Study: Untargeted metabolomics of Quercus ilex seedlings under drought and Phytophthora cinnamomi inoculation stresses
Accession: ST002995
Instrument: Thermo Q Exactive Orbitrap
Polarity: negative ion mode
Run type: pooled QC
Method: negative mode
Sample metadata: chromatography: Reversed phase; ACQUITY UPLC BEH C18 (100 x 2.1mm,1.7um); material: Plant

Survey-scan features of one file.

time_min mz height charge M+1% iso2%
2.86 341.0431 3.7e6 1 15 31
2.86 321.0614 7.0e5 1 12 -
2.86 385.0776 4.5e5 - - -
2.86 435.1142 4.4e5 - - -
2.86 301.0565 4.3e5 - - -
2.87 100.9335 2.9e6 - - -
2.87 144.9233 1.2e6 - - -
2.87 435.0932 8.4e5 1 25 -
2.87 391.1056 4.4e5 - - -
2.88 401.1088 1.9e6 1 20 -
2.88 377.1087 7.8e5 - - -
2.90 473.1069 2.0e6 1 15 -
2.90 385.1352 1.0e6 1 14 -
2.90 489.1227 8.5e5 1 18 -
2.90 242.0671 5.4e5 - - -
2.90 411.1062 4.6e5 - - -
2.90 375.1294 4.3e5 - - -
2.92 173.0818 3.5e6 1 10 -
2.92 691.1071 3.3e6 1 34 11
2.92 591.1145 1.8e6 1 43 -
2.92 661.1174 9.1e5 1 31 -
2.92 390.1040 9.0e5 - - -
2.94 680.1016 1.7e6 - - -
2.94 96.9601 1.5e6 - - -
2.94 483.0781 1.4e6 1 22 -
2.94 393.0805 1.1e6 - - -
2.94 615.1116 5.6e5 1 37 -
2.95 782.0605 8.9e5 2 71 -
2.97 279.1084 2.7e6 1 12 -
2.97 377.0853 4.5e5 - - -
2.98 112.9897 1.9e6 - - -
2.98 309.1190 1.4e6 1 15 -
2.98 585.0589 8.2e5 2 56 -
2.98 547.0611 7.6e5 2 40 -
2.98 535.0622 6.5e5 2 54 -
2.99 315.0722 3.5e6 1 14 -
2.99 331.0670 5.5e5 - - -
2.99 773.0922 5.0e5 2 68 -
2.99 413.0492 4.9e5 - - -
3.02 423.0338 2.6e6 1 16 5
3.02 439.0494 1.4e6 1 22 -
3.02 323.0408 6.4e5 - - -
3.04 261.0074 9.6e5 - - -
3.04 197.0455 8.3e5 - - -
3.04 754.0918 5.2e5 2 75 -
3.04 153.0557 5.1e5 - - -
3.05 503.1177 2.6e6 1 20 -
3.05 405.1401 1.2e6 1 18 -
3.05 519.1329 8.4e5 1 23 -
3.05 479.1407 5.6e5 - - -
3.05 441.1172 5.2e5 1 24 -
3.06 746.0943 4.7e6 2 78 -
3.06 117.0556 9.1e5 - - -
3.06 795.0825 7.0e5 2 71 -
3.09 633.0734 3.6e6 1 32 9
3.09 591.1568 3.3e6 1 29 5
3.09 475.0338 1.7e6 1 18 -
3.09 316.0329 1.7e6 2 38 -
3.09 643.1286 5.8e5 - - -
3.09 245.0430 4.4e5 - - -
3.11 527.0648 5.0e6 2 52 -
3.11 701.0710 8.9e5 2 88 -
3.11 230.0128 5.3e5 - - -
3.12 735.0542 1.2e6 2 68 -
3.12 697.0564 9.6e5 2 76 -
3.12 685.0576 6.7e5 2 65 -
3.12 423.0602 5.4e5 - - -
3.12 343.1033 4.8e5 - - -
3.14 830.0975 7.5e5 2 81 -
3.16 198.0772 3.0e6 1 10 -
3.16 680.1015 2.2e6 2 72 -
3.16 528.0361 6.1e5 2 49 -
3.16 296.0540 5.3e5 - - -
3.16 114.0559 5.2e5 - - -
3.18 156.0666 2.6e6 1 7 -
3.18 550.0312 1.5e6 2 51 -
3.18 96.9601 1.4e6 - - -
3.18 782.0608 1.3e6 2 81 -
3.18 672.1039 5.2e5 2 67 -
3.19 78.9590 3.8e6 - - -
3.19 309.1191 3.8e6 1 12 -
3.19 161.0455 2.6e6 - - -
3.19 123.0451 8.8e5 - - -
3.19 609.1251 7.3e5 1 29 -
3.19 783.5701 4.5e5 - - -
3.19 407.0962 4.4e5 - - -
3.22 610.0599 4.1e6 2 67 -
3.22 399.1507 6.6e5 1 21 -
3.22 754.0916 5.6e5 2 65 -
3.22 659.0483 5.3e5 2 71 -
3.23 78.9590 4.1e6 - - -
3.25 318.0980 6.4e5 1 19 -
3.25 363.1296 5.7e5 - - -
3.25 463.1094 5.6e5 1 25 -
3.26 331.1034 5.9e5 - - -
3.26 377.1084 5.0e5 - - -
3.27 393.0498 3.4e6 1 17 -
3.27 611.0666 1.7e6 2 55 -
3.27 882.1970 1.1e6 - - -
3.27 671.0967 1.0e6 2 62 -
3.29 112.9817 2.1e6 - - -
3.30 323.1346 2.7e6 1 16 -
3.30 221.9467 7.1e5 - - -
3.30 421.1121 4.6e5 - - -
3.31 401.1088 1.5e6 1 20 -
3.33 487.1096 2.2e6 1 21 -
3.33 881.0463 1.1e6 1 35 -
3.33 830.0972 9.1e5 2 87 -
3.33 783.5697 5.8e5 - - -
3.33 851.0562 4.7e5 1 33 -
3.33 463.4921 4.7e5 2 44 -
3.34 483.0781 2.1e6 1 23 -
3.34 218.1033 1.8e6 1 10 -
3.37 78.9590 3.5e6 - - -
3.37 174.9560 1.7e6 - - -
3.37 335.1347 1.3e6 1 17 -
3.37 549.1026 5.5e5 1 21 -
3.37 189.0405 4.5e5 - - -
3.38 469.0049 4.9e6 1 20 5
3.38 576.1273 3.8e6 2 67 -
3.38 497.1302 1.7e6 1 30 -
3.38 299.0771 6.7e5 - - -
3.38 625.1163 5.3e5 2 66 -
3.40 405.0496 4.2e6 1 16 -
3.40 748.1100 2.4e6 2 83 -
3.40 443.1770 6.7e5 - - -
3.40 198.0407 5.1e5 - - -
3.40 797.0983 4.4e5 2 61 -
3.40 680.1014 4.3e5 2 79 -
3.41 536.0700 2.2e6 2 51 -
3.41 533.0700 1.1e6 1 24 -
3.41 475.5354 8.7e5 2 39 -
3.41 184.0615 8.6e5 - - -
3.41 928.1077 6.7e5 2 78 -
3.41 541.0259 5.5e5 2 47 -
3.41 449.1301 5.2e5 - - -
3.41 503.0811 4.9e5 - - -
3.43 100.9335 2.4e6 - - -
3.43 849.1286 1.1e6 1 43 -
3.44 327.0509 3.5e6 1 18 -
3.44 561.0652 3.1e6 1 21 -
3.44 509.0932 1.4e6 1 23 -
3.44 279.1084 1.3e6 1 18 -
3.44 531.0754 9.1e5 1 22 -
3.45 633.0733 4.9e6 1 25 10
3.45 451.1246 2.7e6 1 23 -
3.45 316.0328 1.8e6 2 29 -
3.45 610.0597 1.8e6 2 50 -
3.45 834.1106 8.8e5 2 64 -
3.45 732.0962 5.8e5 2 100 -
3.45 163.0248 4.7e5 - - -
3.47 405.0826 1.1e6 1 30 -
3.48 601.0548 3.9e6 2 67 -
3.48 662.0420 1.9e6 2 59 -
3.48 659.0592 9.2e5 2 62 -
3.48 609.0524 6.8e5 2 58 -
3.48 647.0478 5.6e5 2 60 -
3.50 651.5214 1.8e6 2 70 -
3.50 617.0689 1.6e6 2 56 -
3.50 674.5244 6.1e5 2 48 -
3.50 677.5063 5.1e5 2 67 -
3.51 881.1934 3.3e6 1 50 16
3.51 467.1195 1.8e6 1 21 -
3.51 204.0301 1.8e6 1 12 -
3.51 891.1336 7.4e5 2 109 -
3.51 345.1187 5.3e5 - - -
3.51 411.1297 5.3e5 - - -
3.51 1039.2157 5.2e5 1 45 -
3.53 78.9590 2.3e6 - - -
3.53 584.1248 1.8e6 2 75 -
3.53 211.0612 9.0e5 - - -
3.53 620.0726 8.9e5 2 63 -
3.53 519.1032 4.6e5 2 56 -
3.53 123.0451 4.5e5 - - -
3.54 353.0877 2.0e6 1 22 -
3.54 754.0915 1.2e6 2 61 -
3.54 663.1360 8.6e5 2 56 -
3.55 279.1084 3.1e6 1 12 -
3.55 475.0337 2.5e6 - - -
3.55 419.0984 1.2e6 1 24 -
3.55 355.0670 9.4e5 1 21 -
3.55 951.0747 9.4e5 1 46 -
3.55 606.1615 8.2e5 - - -
3.55 313.0929 5.5e5 - - -
3.55 611.0666 5.0e5 - - -
3.55 618.0559 4.7e5 2 76 -
3.55 764.1052 4.5e5 1 37 -
3.57 366.0827 1.5e6 1 23 -
3.57 315.1086 6.4e5 - - -
3.57 313.0565 4.5e5 - - -
3.57 443.1770 4.4e5 - - -
3.58 145.0505 1.2e6 - - -
3.58 728.1564 1.0e6 2 77 -
3.58 671.0980 7.2e5 2 72 -
3.58 359.0983 7.1e5 1 17 -
3.58 723.1565 6.2e5 1 40 -
3.58 879.1777 4.4e5 1 70 -
3.59 664.0704 3.5e6 2 75 -
3.59 137.0243 1.9e6 1 7 -
3.59 465.1040 1.1e6 1 21 -
